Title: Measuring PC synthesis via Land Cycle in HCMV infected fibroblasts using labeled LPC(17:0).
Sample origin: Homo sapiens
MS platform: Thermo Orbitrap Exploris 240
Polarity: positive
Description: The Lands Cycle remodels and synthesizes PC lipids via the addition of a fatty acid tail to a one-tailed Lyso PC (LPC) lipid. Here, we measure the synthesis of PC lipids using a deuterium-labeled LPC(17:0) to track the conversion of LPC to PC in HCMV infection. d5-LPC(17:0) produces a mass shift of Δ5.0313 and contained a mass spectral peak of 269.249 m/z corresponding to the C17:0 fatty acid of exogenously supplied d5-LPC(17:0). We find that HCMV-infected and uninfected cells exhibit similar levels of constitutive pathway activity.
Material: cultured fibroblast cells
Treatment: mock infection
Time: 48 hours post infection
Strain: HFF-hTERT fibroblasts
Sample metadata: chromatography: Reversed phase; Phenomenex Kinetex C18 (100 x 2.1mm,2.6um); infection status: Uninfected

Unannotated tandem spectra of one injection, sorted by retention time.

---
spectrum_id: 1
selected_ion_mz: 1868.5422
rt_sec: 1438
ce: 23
m_z: [150.850,172.527,183.110,269.604,383.286,442.862,821.000,825.951,855.654,956.706,1044.620,1846.590]
abundance: [0.74,0.73,0.81,1.00,0.72,0.70,0.77,0.78,0.75,0.77,0.81,0.94]

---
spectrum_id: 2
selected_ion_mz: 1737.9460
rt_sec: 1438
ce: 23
m_z: [202.088,326.879,398.878,434.870,478.941,543.298,894.580]
abundance: [1.00,0.58,0.48,0.58,0.56,0.56,0.52]

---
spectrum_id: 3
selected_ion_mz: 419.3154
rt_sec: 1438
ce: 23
m_z: [64.962,88.978,160.979,199.055,202.089,234.942,247.235,250.827]
abundance: [0.51,0.59,0.48,0.51,1.00,0.55,0.63,0.56]

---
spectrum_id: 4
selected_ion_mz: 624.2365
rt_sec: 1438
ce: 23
m_z: [65.759,82.574,83.489,87.473,151.843,188.579,225.304,228.849,578.805]
abundance: [1.00,0.86,0.79,0.85,0.94,0.83,0.80,0.86,1.00]

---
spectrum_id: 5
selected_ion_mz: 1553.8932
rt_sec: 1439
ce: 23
m_z: [164.316,310.461,386.636,414.047,604.210,640.998,645.808]
abundance: [0.81,0.87,0.97,0.85,0.95,0.87,1.00]

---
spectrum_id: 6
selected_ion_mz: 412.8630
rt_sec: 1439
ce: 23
m_z: [203.069,251.981,271.748]
abundance: [0.97,0.97,1.00]

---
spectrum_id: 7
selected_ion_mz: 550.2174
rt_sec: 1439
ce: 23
m_z: [126.024,222.759,239.177,288.262,308.904,415.685]
abundance: [0.74,0.81,0.84,0.75,1.00,0.74]

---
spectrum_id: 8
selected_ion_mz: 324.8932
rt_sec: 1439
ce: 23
m_z: [64.977,83.017,146.171,213.086,277.985]
abundance: [1.00,0.98,0.93,0.94,0.98]

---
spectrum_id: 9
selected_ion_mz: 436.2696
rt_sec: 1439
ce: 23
m_z: [110.044,130.866,132.176,197.869,289.199]
abundance: [0.93,1.00,0.96,1.00,0.90]

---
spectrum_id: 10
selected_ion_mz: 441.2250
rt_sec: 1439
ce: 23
m_z: [69.101,107.096,150.001,275.066,342.328,441.224]
abundance: [0.04,0.04,0.04,0.04,0.04,1.00]

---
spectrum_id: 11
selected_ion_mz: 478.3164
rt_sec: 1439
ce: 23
m_z: [63.961,107.995,291.356,329.106,339.305,381.409,414.831,449.135]
abundance: [0.85,0.97,1.00,0.98,0.91,0.96,0.84,0.93]

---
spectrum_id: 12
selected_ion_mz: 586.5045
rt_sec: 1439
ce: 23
m_z: [66.198,74.842,83.856,87.452,92.486,189.778,224.923,271.968]
abundance: [0.78,0.95,0.87,1.00,0.82,0.94,0.93,0.94]

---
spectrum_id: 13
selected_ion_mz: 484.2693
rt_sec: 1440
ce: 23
m_z: [57.006,91.066,124.993,128.912,270.977,415.020,430.955,484.274]
abundance: [0.44,0.46,0.41,0.47,0.48,0.50,0.46,1.00]

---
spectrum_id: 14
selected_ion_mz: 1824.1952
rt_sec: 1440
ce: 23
m_z: [181.673,199.981,376.830,595.481,1016.830]
abundance: [0.92,1.00,0.91,0.84,0.97]

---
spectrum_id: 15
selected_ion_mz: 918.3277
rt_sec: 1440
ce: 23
m_z: [385.169,517.536,604.334,784.276,789.167,817.961]
abundance: [0.89,0.87,1.00,1.00,0.86,0.85]

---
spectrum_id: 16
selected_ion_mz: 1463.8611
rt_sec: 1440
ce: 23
m_z: [334.880,1191.561,1286.320,1363.758]
abundance: [0.83,0.93,0.87,1.00]

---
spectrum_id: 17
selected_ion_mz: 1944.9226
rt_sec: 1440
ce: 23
m_z: [182.137,212.552,228.115,245.773,347.009,356.350,389.736,390.855,505.957]
abundance: [0.89,1.00,0.83,0.83,0.89,0.96,0.85,0.89,0.91]

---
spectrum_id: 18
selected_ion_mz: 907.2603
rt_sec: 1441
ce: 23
m_z: [119.080,202.089,378.859,381.061,413.768]
abundance: [0.57,1.00,0.64,0.55,0.48]

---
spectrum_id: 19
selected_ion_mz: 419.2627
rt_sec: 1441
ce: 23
m_z: [53.667,55.140,63.423,63.925,71.495,98.064,113.510,147.281,350.892]
abundance: [0.56,0.58,0.52,0.51,0.57,0.65,0.52,0.56,1.00]

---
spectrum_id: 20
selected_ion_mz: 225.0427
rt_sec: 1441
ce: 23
m_z: [61.058,140.963,225.043]
abundance: [0.36,0.37,1.00]

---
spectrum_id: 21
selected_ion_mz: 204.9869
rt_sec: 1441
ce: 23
m_z: [84.960,88.978,204.987]
abundance: [0.14,0.22,1.00]

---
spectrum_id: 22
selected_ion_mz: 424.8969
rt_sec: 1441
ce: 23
m_z: [84.076,179.901,224.944,316.283]
abundance: [0.96,0.95,0.95,1.00]

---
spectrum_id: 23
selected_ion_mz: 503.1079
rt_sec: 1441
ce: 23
m_z: [64.043,96.003,115.136,149.045,238.041,264.018,281.051,299.062,415.037,452.368,480.026,503.107]
abundance: [0.26,0.33,0.28,0.46,0.28,0.35,0.47,0.93,1.00,0.26,0.31,0.33]

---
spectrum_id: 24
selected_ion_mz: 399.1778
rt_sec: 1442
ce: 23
m_z: [60.809,70.365,75.176,81.022,87.727,285.375,399.178]
abundance: [0.03,0.03,0.02,0.03,0.03,0.03,1.00]

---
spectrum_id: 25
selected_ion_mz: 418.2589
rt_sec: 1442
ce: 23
m_z: [79.023,184.073,211.164,279.795,282.905,350.893]
abundance: [0.80,1.00,0.95,0.90,0.96,0.94]

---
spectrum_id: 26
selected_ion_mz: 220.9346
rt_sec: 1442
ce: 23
m_z: [79.025,90.977]
abundance: [0.14,1.00]

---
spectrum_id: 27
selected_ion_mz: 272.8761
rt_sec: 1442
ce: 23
m_z: [54.922,79.015,130.908,181.087]
abundance: [1.00,0.91,0.94,0.94]

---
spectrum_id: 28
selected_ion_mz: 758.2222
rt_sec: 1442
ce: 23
m_z: [167.056,191.200,221.084,225.043,239.095,281.051,295.104,299.062,341.017,349.824,355.070,359.029,415.037,429.088,447.100,475.003,503.107,758.221]
abundance: [0.07,0.04,0.14,0.09,0.17,0.34,0.12,1.00,0.11,0.05,0.37,0.28,0.34,0.60,0.04,0.06,0.51,0.05]

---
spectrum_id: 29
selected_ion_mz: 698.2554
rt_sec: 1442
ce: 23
m_z: [118.974,128.932,194.868,221.085,229.833,295.102,369.122,425.787,483.990,548.136]
abundance: [0.53,0.54,0.49,0.64,0.48,0.66,1.00,0.54,0.51,0.59]

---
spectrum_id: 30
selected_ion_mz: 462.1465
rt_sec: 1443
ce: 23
m_z: [53.888,57.233,60.154,60.157,61.334,62.414,64.146,64.546,68.686,126.040,415.587,418.081]
abundance: [0.98,0.73,0.73,0.66,0.75,0.88,0.86,0.97,0.75,0.85,1.00,0.88]

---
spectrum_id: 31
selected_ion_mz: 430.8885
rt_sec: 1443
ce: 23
m_z: [92.858,158.168,221.050,282.147,360.030,361.027]
abundance: [0.48,0.35,0.38,0.34,0.86,1.00]

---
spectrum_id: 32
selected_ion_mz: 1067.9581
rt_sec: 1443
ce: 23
m_z: [137.014,265.093,703.924,897.734]
abundance: [0.97,0.93,0.89,1.00]

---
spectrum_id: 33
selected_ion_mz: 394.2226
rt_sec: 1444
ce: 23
m_z: [128.868,156.052,276.135]
abundance: [0.80,0.97,1.00]

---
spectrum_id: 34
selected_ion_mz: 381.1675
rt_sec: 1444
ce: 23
m_z: [60.091,71.084,142.881,165.893,381.167]
abundance: [0.06,0.06,0.07,0.07,1.00]

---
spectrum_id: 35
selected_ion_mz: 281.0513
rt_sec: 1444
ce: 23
m_z: [57.001,112.941,117.005,210.852,281.051]
abundance: [0.56,0.55,0.55,0.61,1.00]

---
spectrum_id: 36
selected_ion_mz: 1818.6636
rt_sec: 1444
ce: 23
m_z: [175.878,188.480,236.718,253.183,254.075,299.549,396.887,493.413,1615.283]
abundance: [0.76,0.84,0.91,0.70,0.75,0.73,0.76,0.77,1.00]

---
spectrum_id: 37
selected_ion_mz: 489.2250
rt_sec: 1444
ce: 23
m_z: [58.035,320.395,441.205,447.931,489.224]
abundance: [0.08,0.07,0.07,0.07,1.00]

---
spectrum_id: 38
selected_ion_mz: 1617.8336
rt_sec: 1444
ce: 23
m_z: [319.804,370.719,381.930,433.725,552.258,682.910,783.880,921.572,1421.931]
abundance: [0.92,0.80,1.00,0.82,0.92,0.82,0.82,0.82,0.91]

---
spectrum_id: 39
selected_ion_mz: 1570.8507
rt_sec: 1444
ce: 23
m_z: [153.637,164.419,176.318,185.480,220.680,322.948,355.409,403.197,410.853,574.369,804.716,811.050,1149.323,1375.178,1393.064]
abundance: [0.83,0.73,0.79,0.83,0.77,0.88,0.88,0.77,0.91,0.87,0.91,0.84,0.94,0.89,1.00]

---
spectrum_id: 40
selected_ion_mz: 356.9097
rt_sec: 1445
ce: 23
m_z: [122.983,138.884,139.039,287.007]
abundance: [0.59,0.60,0.70,1.00]

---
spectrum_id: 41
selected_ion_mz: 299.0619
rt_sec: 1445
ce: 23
m_z: [51.058,112.978,299.061]
abundance: [0.70,0.73,1.00]

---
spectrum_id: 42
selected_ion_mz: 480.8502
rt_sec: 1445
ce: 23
m_z: [59.905,63.020,76.931,84.086,103.989,104.068,140.154,344.908,359.353]
abundance: [0.90,0.86,0.89,0.83,1.00,0.85,0.82,0.81,0.78]

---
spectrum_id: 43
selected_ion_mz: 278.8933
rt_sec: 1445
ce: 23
m_z: [50.320,61.362,69.845,88.843,163.168,170.726,207.968]
abundance: [0.82,0.93,0.78,0.80,0.94,1.00,0.78]

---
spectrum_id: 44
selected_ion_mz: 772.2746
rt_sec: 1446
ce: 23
m_z: [89.068,170.037,239.095,291.876,295.103,329.193,335.411,346.421,359.783]
abundance: [0.75,0.69,1.00,0.85,1.00,0.67,0.68,0.68,0.77]

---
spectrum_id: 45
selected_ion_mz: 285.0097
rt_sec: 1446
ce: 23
m_z: [150.868,219.799]
abundance: [1.00,0.87]

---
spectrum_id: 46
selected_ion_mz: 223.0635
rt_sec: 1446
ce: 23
m_z: [100.041,135.033,170.969,223.063]
abundance: [0.15,0.18,0.15,1.00]

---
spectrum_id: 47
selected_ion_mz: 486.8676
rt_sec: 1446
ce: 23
m_z: [170.085,212.809,233.255,254.312,467.507]
abundance: [0.82,0.86,0.76,0.80,1.00]

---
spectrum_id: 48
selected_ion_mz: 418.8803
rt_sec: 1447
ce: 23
m_z: [129.833,194.900,243.734,275.736,281.175,362.409,363.176]
abundance: [0.89,0.92,0.83,0.82,1.00,0.99,0.97]

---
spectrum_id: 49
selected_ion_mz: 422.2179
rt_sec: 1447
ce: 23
m_z: [101.894,163.930,208.065,251.245]
abundance: [0.94,0.84,1.00,0.98]

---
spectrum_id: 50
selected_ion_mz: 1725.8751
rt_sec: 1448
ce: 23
m_z: [176.898,181.815,204.949,247.575,267.239,384.093,413.734,604.569]
abundance: [0.82,0.87,0.81,0.88,0.90,1.00,0.92,0.90]

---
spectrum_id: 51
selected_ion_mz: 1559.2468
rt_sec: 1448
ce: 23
m_z: [170.119,207.246,232.765,345.055,467.714,492.507,650.105,672.151,781.791]
abundance: [0.90,0.88,0.93,0.80,0.90,0.84,1.00,0.88,0.83]
